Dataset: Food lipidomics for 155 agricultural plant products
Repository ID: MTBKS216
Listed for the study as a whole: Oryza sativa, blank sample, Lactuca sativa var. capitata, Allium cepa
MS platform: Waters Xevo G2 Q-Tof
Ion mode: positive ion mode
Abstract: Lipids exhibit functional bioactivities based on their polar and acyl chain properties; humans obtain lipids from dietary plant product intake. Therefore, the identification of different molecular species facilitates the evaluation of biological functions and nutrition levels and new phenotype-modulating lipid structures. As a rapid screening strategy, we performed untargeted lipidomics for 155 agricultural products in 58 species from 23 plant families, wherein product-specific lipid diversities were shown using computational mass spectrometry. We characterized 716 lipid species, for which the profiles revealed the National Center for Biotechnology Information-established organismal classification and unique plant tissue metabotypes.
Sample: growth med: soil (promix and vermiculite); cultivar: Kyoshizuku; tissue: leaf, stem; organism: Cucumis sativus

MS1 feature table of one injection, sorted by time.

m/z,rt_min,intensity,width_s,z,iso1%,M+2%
758.562,8.18,6.7e2,16,-,-,-
716.522,8.18,5.8e2,2,-,-,-
964.819,8.18,5.5e2,8,1,38,-
784.588,8.18,5.0e2,6,-,-,-
780.549,8.18,4.2e2,9,-,-,-
279.154,8.18,4.1e2,11,-,-,-
725.710,8.18,4.1e2,5,-,-,-
1070.307,8.18,3.9e2,4,-,-,-
884.767,8.19,1.2e3,4,-,-,-
890.539,8.19,7.8e2,4,2,69,-
1090.823,8.19,6.2e2,7,-,-,-
773.509,8.19,5.7e2,4,-,-,-
673.479,8.19,5.3e2,10,-,-,-
903.788,8.19,3.9e2,7,-,-,-
142.124,8.19,3.4e2,9,-,-,-
708.665,8.20,1.7e3,3,1,57,-
409.371,8.20,1.5e3,6,-,-,-
889.535,8.20,6.8e2,4,2,132,-
693.443,8.20,6.0e2,11,-,-,-
167.033,8.20,5.3e2,4,-,-,-
891.812,8.20,4.0e2,6,-,-,-
838.791,8.20,3.4e2,7,-,-,-
967.828,8.21,1.7e3,4,-,-,-
872.574,8.21,1.6e3,32,-,-,-
917.802,8.21,1.1e3,5,1,49,-
684.659,8.21,1.1e3,5,-,-,-
976.847,8.21,7.5e2,4,-,-,-
1007.868,8.21,5.4e2,4,-,-,-
1009.873,8.21,5.1e2,6,-,-,-
887.570,8.21,4.0e2,6,-,-,-
860.776,8.22,9.5e2,5,-,-,-
756.563,8.22,7.8e2,10,-,-,-
850.778,8.22,7.8e2,5,-,-,-
920.793,8.22,5.5e2,7,-,-,-
916.785,8.24,1.7e3,5,-,-,-
860.765,8.24,1.2e3,7,1,69,-
852.706,8.24,1.0e3,4,-,-,-
890.818,8.24,7.1e2,6,-,-,-
931.807,8.24,4.0e2,4,-,-,-
928.803,8.25,9.4e2,7,-,-,-
155.120,8.25,6.8e2,13,-,-,-
183.146,8.25,5.9e2,8,-,-,-
873.575,8.25,5.6e2,31,-,-,-
207.158,8.25,5.1e2,19,-,-,-
901.799,8.26,1.7e3,9,1,50,-
886.780,8.26,7.5e2,6,-,-,-
427.376,8.26,6.7e2,4,-,-,-
988.837,8.26,5.3e2,7,-,-,-
960.828,8.26,4.6e2,5,-,-,-
877.725,8.28,1.5e3,4,1,56,20
988.854,8.28,1.0e3,6,1,89,47
894.566,8.28,7.2e2,5,-,-,-
190.955,8.28,5.9e2,5,-,-,-
691.511,8.28,5.5e2,6,-,-,-
894.687,8.28,4.0e2,7,-,-,-
391.289,8.29,1.0e3,6,-,-,-
942.817,8.29,9.6e2,7,-,-,-
128.109,8.29,6.7e2,13,-,-,-
834.743,8.30,1.2e3,4,-,-,-
171.144,8.30,9.1e2,5,-,-,-
988.875,8.30,6.5e2,8,-,-,-
926.798,8.30,5.6e2,10,-,-,-
139.123,8.30,4.6e2,8,-,-,-
929.820,8.31,6.2e2,7,1,53,-
790.794,8.32,1.2e3,3,-,-,-
941.801,8.32,7.3e2,5,-,-,-
791.785,8.32,6.4e2,7,-,-,-
838.781,8.32,5.5e2,7,1,70,-
894.525,8.32,4.8e2,11,-,-,-
713.485,8.32,4.1e2,6,-,-,-
925.854,8.34,1.1e3,4,-,-,-
992.868,8.34,1.0e3,7,-,-,-
835.766,8.34,6.1e2,7,-,-,-
156.135,8.34,5.5e2,6,-,-,-
170.153,8.34,3.7e2,3,-,-,-
928.822,8.34,3.7e2,12,-,-,-
872.555,8.34,9.1e2,4,-,-,-
1014.867,8.34,5.2e2,8,-,-,-
942.847,8.34,5.1e2,5,-,-,-
910.803,8.34,4.9e2,4,-,-,-
672.623,8.35,1.6e3,7,1,45,-
704.631,8.35,8.9e2,9,-,-,-
188.958,8.35,7.8e2,11,-,-,-
778.520,8.35,5.3e2,5,-,-,-
904.750,8.35,5.1e2,6,-,-,-
992.837,8.36,1.2e3,7,1,68,-
797.757,8.36,9.7e2,6,-,-,-
837.762,8.36,5.9e2,10,-,-,-
895.552,8.36,3.6e2,5,-,-,-
756.552,8.37,1.6e3,3,-,-,-
671.576,8.37,1.5e3,6,-,-,-
926.812,8.37,1.2e3,6,-,-,-
968.809,8.37,6.2e2,3,-,-,-
758.553,8.37,6.1e2,3,-,-,-
797.532,8.37,5.9e2,3,-,-,-
784.573,8.37,5.7e2,2,-,-,-
892.525,8.37,4.5e2,3,-,-,-
779.535,8.37,3.8e2,6,-,-,-
689.483,8.38,7.3e2,5,-,-,-
992.815,8.38,5.7e2,6,-,-,-
780.545,8.38,5.7e2,3,-,-,-
392.281,8.38,4.6e2,3,-,-,-
746.684,8.38,3.8e2,5,-,-,-
924.854,8.39,1.1e3,9,-,-,-
927.823,8.40,1.1e3,9,-,-,-
188.961,8.40,6.9e2,5,-,-,-
925.871,8.40,6.0e2,4,-,-,-
797.738,8.41,8.3e2,3,-,-,-
149.024,8.41,8.0e2,22,-,-,-
907.505,8.41,7.6e2,4,-,-,-
766.639,8.41,6.0e2,4,-,-,-
889.554,8.41,4.4e2,4,-,-,-
1015.868,8.41,3.8e2,6,-,-,-
925.803,8.42,9.5e2,4,-,-,-
749.625,8.42,8.7e2,2,-,-,-
942.821,8.42,4.7e2,4,-,-,-
427.380,8.42,4.5e2,5,-,-,-
730.650,8.42,4.5e2,6,1,71,-
139.125,8.42,4.3e2,2,-,-,-
142.120,8.42,3.8e2,4,-,-,-
183.149,8.42,6.9e2,2,-,-,-
538.447,8.42,6.2e2,3,-,-,-
125.109,8.42,6.0e2,14,-,-,-
151.124,8.42,5.5e2,4,-,-,-
902.801,8.42,4.6e2,4,-,-,-
778.546,8.42,4.5e2,3,-,-,-
977.816,8.43,1.2e3,1,-,-,-
714.503,8.43,8.8e2,17,-,-,-
190.958,8.43,8.3e2,15,-,-,-
672.573,8.43,6.6e2,6,-,-,-
968.818,8.43,6.3e2,2,-,-,-
1085.730,8.43,5.6e2,5,1,89,-
1064.901,8.43,5.4e2,7,1,84,-
863.769,8.43,5.0e2,2,-,-,-
891.796,8.43,4.8e2,1,-,-,-
866.811,8.43,4.0e2,2,-,-,-
924.752,8.43,3.5e2,4,-,-,-
696.474,8.43,3.4e2,2,-,-,-
872.573,8.43,1.4e3,6,-,-,-
1035.892,8.43,1.3e3,3,-,-,-
940.790,8.43,9.6e2,1,-,-,-
393.348,8.43,9.2e2,7,-,-,-
997.867,8.43,7.5e2,3,-,-,-
1008.844,8.43,5.5e2,3,-,-,-
952.847,8.43,3.9e2,2,-,-,-
955.831,8.43,3.5e2,2,-,-,-
747.611,8.43,3.4e2,4,-,-,-
860.771,8.44,1.4e3,4,-,-,-
545.504,8.44,7.1e2,2,-,-,-
1022.870,8.44,5.2e2,2,-,-,-
1203.337,8.44,4.6e2,2,-,-,-
748.595,8.44,4.5e2,2,-,-,-
865.796,8.44,3.9e2,3,-,-,-
891.060,8.44,3.4e2,4,-,-,-
1009.874,8.44,3.4e2,3,-,-,-
749.615,8.44,1.6e3,4,-,-,-
693.459,8.44,4.9e2,3,-,-,-
778.517,8.45,9.5e2,2,-,-,-
149.021,8.45,6.6e2,4,-,-,-
925.815,8.45,6.4e2,3,-,-,-
890.045,8.45,6.0e2,6,2,58,-
338.341,8.45,4.3e2,2,-,-,-
717.444,8.45,4.2e2,3,-,-,-
835.744,8.45,4.1e2,7,-,-,-
792.571,8.45,3.6e2,6,-,-,-
824.748,8.45,1.2e3,2,-,-,-
861.767,8.45,7.5e2,5,1,43,-
690.608,8.45,7.0e2,5,-,-,-
392.283,8.45,5.9e2,1,-,-,-
691.496,8.45,3.9e2,5,-,-,-
158.153,8.45,3.7e2,2,-,-,-
695.475,8.45,3.4e2,2,-,-,-
188.957,8.46,9.8e2,3,-,-,-
427.373,8.46,5.5e2,2,-,-,-
757.558,8.46,5.4e2,8,-,-,-
1204.350,8.46,3.9e2,4,-,-,-
207.159,8.46,3.4e2,2,-,-,-
762.690,8.46,1.4e3,2,-,-,-
892.538,8.46,6.0e2,3,-,-,-
538.438,8.46,5.7e2,5,-,-,-
139.127,8.46,5.1e2,4,-,-,-
895.540,8.46,4.5e2,5,-,-,-
863.786,8.47,8.0e2,2,-,-,-
671.568,8.47,5.1e2,1,-,-,-
886.787,8.47,3.9e2,2,-,-,-
170.131,8.47,1.3e3,7,-,-,-
1022.889,8.47,8.0e2,2,-,-,-
757.542,8.47,5.4e2,3,-,-,-
1203.321,8.47,5.0e2,3,-,-,-
713.492,8.47,4.2e2,5,-,-,-
675.705,8.47,4.0e2,4,-,-,-
878.806,8.47,4.0e2,3,-,-,-
894.560,8.47,3.8e2,2,-,-,-
750.620,8.47,9.1e2,4,1,61,-
779.540,8.47,3.7e2,4,-,-,-
893.520,8.48,1.2e3,2,-,-,-
695.455,8.48,4.3e2,2,-,-,-
872.538,8.48,3.8e2,3,-,-,-
877.795,8.49,7.3e2,3,-,-,-
111.092,8.49,5.7e2,18,-,-,-
893.560,8.49,5.1e2,7,-,-,-
704.611,8.49,4.5e2,4,-,-,-
171.136,8.49,4.3e2,5,-,-,-
780.560,8.49,3.5e2,5,-,-,-
1038.912,8.49,3.4e2,4,-,-,-
853.719,8.50,7.4e2,5,-,-,-
862.784,8.50,6.5e2,4,-,-,-
796.754,8.50,4.7e2,4,-,-,-
279.157,8.50,4.4e2,6,-,-,-
704.642,8.50,4.1e2,4,-,-,-
114.090,8.51,8.2e2,3,-,-,-
877.811,8.51,6.5e2,4,-,-,-
1143.358,8.51,4.9e2,4,-,-,-
783.750,8.52,6.1e2,4,-,-,-
918.808,8.52,5.7e2,3,-,-,-
450.358,8.52,3.9e2,6,-,-,-
167.032,8.52,3.5e2,4,-,-,-
851.789,8.53,1.6e3,4,-,-,-
688.488,8.53,1.6e3,13,-,-,-
894.547,8.53,7.0e2,6,-,-,-
427.381,8.53,4.9e2,3,-,-,-
873.585,8.53,4.6e2,3,-,-,-
330.338,8.53,3.9e2,3,-,-,-
784.562,8.53,3.8e2,9,-,-,-
854.717,8.53,3.6e2,5,-,-,-
672.458,8.54,4.2e2,5,-,-,-
188.959,8.55,1.1e3,8,-,-,-
878.793,8.55,7.1e2,4,-,-,-
693.454,8.55,6.8e2,6,-,-,-
812.749,8.55,6.0e2,7,-,-,-
1145.358,8.55,6.3e2,2,-,-,-
689.501,8.55,6.0e2,3,-,-,-
995.838,8.55,3.8e2,4,-,-,-
953.849,8.55,3.8e2,6,-,-,-
879.818,8.55,3.6e2,4,-,-,-
903.829,8.55,3.6e2,3,-,-,-
918.825,8.56,1.1e3,1,-,-,-
917.826,8.56,1.1e3,4,-,-,-
392.292,8.56,5.3e2,8,-,-,-
927.801,8.56,4.2e2,4,-,-,-
545.509,8.56,1.7e3,6,1,42,-
811.758,8.56,1.6e3,9,-,-,-
966.837,8.56,8.6e2,6,-,-,-
892.807,8.57,1.0e3,6,-,-,-
714.679,8.57,6.1e2,3,-,-,-
167.036,8.57,6.0e2,3,-,-,-
207.157,8.57,5.7e2,3,-,-,-
763.715,8.57,5.0e2,4,-,-,-
691.504,8.57,3.7e2,5,-,-,-
712.485,8.58,1.7e3,3,-,-,-
792.559,8.58,6.1e2,4,-,-,-
747.712,8.58,5.9e2,2,-,-,-
952.832,8.58,5.1e2,3,-,-,-
873.571,8.58,4.2e2,4,-,-,-
879.740,8.59,8.4e2,3,-,-,-
863.775,8.59,6.4e2,2,-,-,-
719.650,8.59,4.0e2,3,-,-,-
994.865,8.59,9.4e2,3,-,-,-
837.770,8.59,8.7e2,2,-,-,-
894.536,8.59,6.1e2,4,-,-,-
825.763,8.59,5.0e2,6,-,-,-
670.628,8.59,4.3e2,3,-,-,-
715.680,8.59,4.2e2,3,-,-,-
727.668,8.60,1.5e3,6,-,-,-
728.674,8.60,1.4e3,6,-,-,-
149.022,8.60,9.2e2,4,-,-,-
892.794,8.60,8.0e2,3,-,-,-
891.796,8.60,7.3e2,4,-,-,-
907.531,8.60,6.8e2,3,-,-,-
879.803,8.60,5.8e2,3,-,-,-
139.128,8.60,4.3e2,1,-,-,-
796.734,8.60,4.2e2,7,-,-,-
535.439,8.60,3.9e2,4,-,-,-
803.724,8.60,3.9e2,2,-,-,-
137.109,8.60,3.5e2,12,-,-,-
692.624,8.60,1.6e3,6,-,-,-
872.585,8.60,1.1e3,6,-,-,-
762.725,8.60,8.3e2,5,-,-,-
838.763,8.60,7.8e2,3,-,-,-
171.149,8.60,6.9e2,10,-,-,-
822.741,8.60,6.2e2,5,-,-,-
878.759,8.60,5.1e2,4,-,-,-
732.666,8.61,1.5e3,4,-,-,-
835.719,8.61,1.4e3,5,-,-,-
967.835,8.61,8.7e2,5,-,-,-
669.619,8.61,7.6e2,5,-,-,-
692.597,8.61,6.5e2,1,-,-,-
941.804,8.61,4.8e2,2,-,-,-
747.660,8.61,4.3e2,2,-,-,-
209.081,8.61,3.9e2,3,-,-,-
895.556,8.61,3.6e2,6,-,-,-
538.447,8.61,3.5e2,8,-,-,-
1005.770,8.61,3.5e2,1,-,-,-
279.163,8.61,4.2e2,4,-,-,-
709.591,8.61,3.8e2,4,-,-,-
830.715,8.61,3.8e2,4,-,-,-
1037.885,8.61,3.7e2,4,-,-,-
865.811,8.61,3.6e2,4,-,-,-
893.536,8.62,9.3e2,7,-,-,-
832.734,8.62,7.2e2,2,-,-,-
279.234,8.62,5.7e2,3,-,-,-
675.596,8.62,5.0e2,3,-,-,-
808.734,8.62,4.4e2,2,-,-,-
1118.849,8.62,4.3e2,4,-,-,-
781.493,8.62,4.2e2,5,-,-,-
718.532,8.62,4.0e2,2,-,-,-
450.353,8.62,3.5e2,4,-,-,-
707.641,8.62,3.4e2,2,-,-,-
836.776,8.62,1.4e3,12,1,51,-
128.107,8.62,1.1e3,4,-,-,-
149.024,8.62,7.7e2,8,-,-,-
712.666,8.62,5.0e2,3,-,-,-
1363.207,8.62,5.0e2,3,-,-,-
125.109,8.62,4.9e2,5,-,-,-
129.104,8.62,4.6e2,4,-,-,-
757.552,8.62,4.0e2,3,-,-,-
923.582,8.63,5.0e2,5,-,-,-
780.555,8.63,4.4e2,14,-,-,-
156.138,8.63,3.7e2,14,-,-,-
710.675,8.64,8.3e2,6,-,-,-
1005.790,8.64,8.2e2,3,1,37,-
990.874,8.64,5.9e2,2,1,63,-
111.094,8.64,5.9e2,9,-,-,-
692.513,8.64,4.0e2,4,-,-,-
960.821,8.64,3.8e2,5,-,-,-
996.861,8.64,1.3e3,4,-,-,-
879.752,8.64,5.8e2,7,-,-,-
944.858,8.64,3.6e2,8,-,-,-
711.693,8.64,3.5e2,4,-,-,-
879.738,8.65,1.0e3,3,-,-,-
1004.785,8.65,7.2e2,5,-,-,-
1035.897,8.66,8.4e2,4,-,-,-
711.684,8.66,6.2e2,4,-,-,-
888.813,8.66,5.4e2,3,-,-,-
1004.888,8.66,3.6e2,6,-,-,-
837.764,8.67,8.2e2,7,-,-,-
716.522,8.67,4.8e2,6,-,-,-
810.763,8.67,4.8e2,3,-,-,-
990.859,8.67,4.5e2,2,1,78,-
943.844,8.68,1.1e3,2,-,-,-
880.729,8.68,5.3e2,5,-,-,-
970.852,8.68,4.6e2,3,-,-,-
733.641,8.68,4.1e2,8,-,-,-
151.123,8.69,5.9e2,6,-,-,-
902.840,8.70,8.5e2,6,-,-,-
149.026,8.70,6.1e2,6,-,-,-
838.765,8.70,3.9e2,6,-,-,-
207.156,8.70,3.8e2,5,-,-,-
942.841,8.71,1.2e3,11,-,-,-
862.776,8.71,1.1e3,8,1,57,-
800.741,8.71,8.8e2,8,-,-,-
866.792,8.71,5.2e2,3,-,-,-
717.460,8.71,3.8e2,8,-,-,-
951.599,8.71,3.7e2,6,-,-,-
941.825,8.73,9.9e2,8,-,-,-
125.108,8.73,9.8e2,8,-,-,-
862.785,8.73,9.5e2,7,-,-,-
800.754,8.73,9.1e2,6,1,64,-
203.182,8.73,7.2e2,5,-,-,-
217.195,8.73,5.1e2,5,-,-,-
687.594,8.73,4.3e2,6,-,-,-
757.563,8.73,3.6e2,5,-,-,-
114.091,8.73,3.4e2,5,-,-,-
841.772,8.73,3.4e2,6,-,-,-
745.659,8.74,9.6e2,6,-,-,-
1020.890,8.74,8.2e2,5,-,-,-
207.161,8.74,4.9e2,7,-,-,-
427.361,8.74,4.7e2,8,-,-,-
758.573,8.74,4.3e2,9,-,-,-
391.281,8.76,1.6e3,7,-,-,-
928.816,8.76,5.8e2,7,-,-,-
710.478,8.78,1.2e3,18,1,37,-
950.835,8.78,7.7e2,4,-,-,-
691.508,8.78,6.7e2,8,-,-,-
573.470,8.78,6.3e2,2,-,-,-
301.217,8.78,4.9e2,8,-,-,-
183.148,8.79,8.8e2,14,-,-,-
1021.881,8.79,8.1e2,8,-,-,-
950.820,8.79,7.3e2,7,-,-,-
710.469,8.79,6.8e2,5,-,-,-
675.595,8.79,5.6e2,2,-,-,-
822.756,8.79,5.4e2,7,-,-,-
671.458,8.79,5.4e2,9,1,30,-
873.569,8.79,4.5e2,4,-,-,-
863.821,8.79,3.4e2,7,-,-,-
1020.856,8.79,8.0e2,2,-,-,-
747.700,8.79,6.0e2,2,-,-,-
938.809,8.79,5.4e2,5,1,65,-
151.127,8.79,4.4e2,6,-,-,-
142.123,8.79,4.3e2,3,-,-,-
338.344,8.79,4.1e2,3,-,-,-
662.601,8.79,4.0e2,3,-,-,-
169.133,8.80,1.6e3,80,-,-,-
714.503,8.80,1.1e3,9,1,32,-
894.536,8.80,7.5e2,5,-,-,-
151.121,8.80,7.2e2,3,-,-,-
865.796,8.80,6.6e2,4,-,-,-
792.561,8.80,5.4e2,2,-,-,-
712.510,8.80,5.4e2,3,-,-,-
994.846,8.80,4.5e2,3,-,-,-
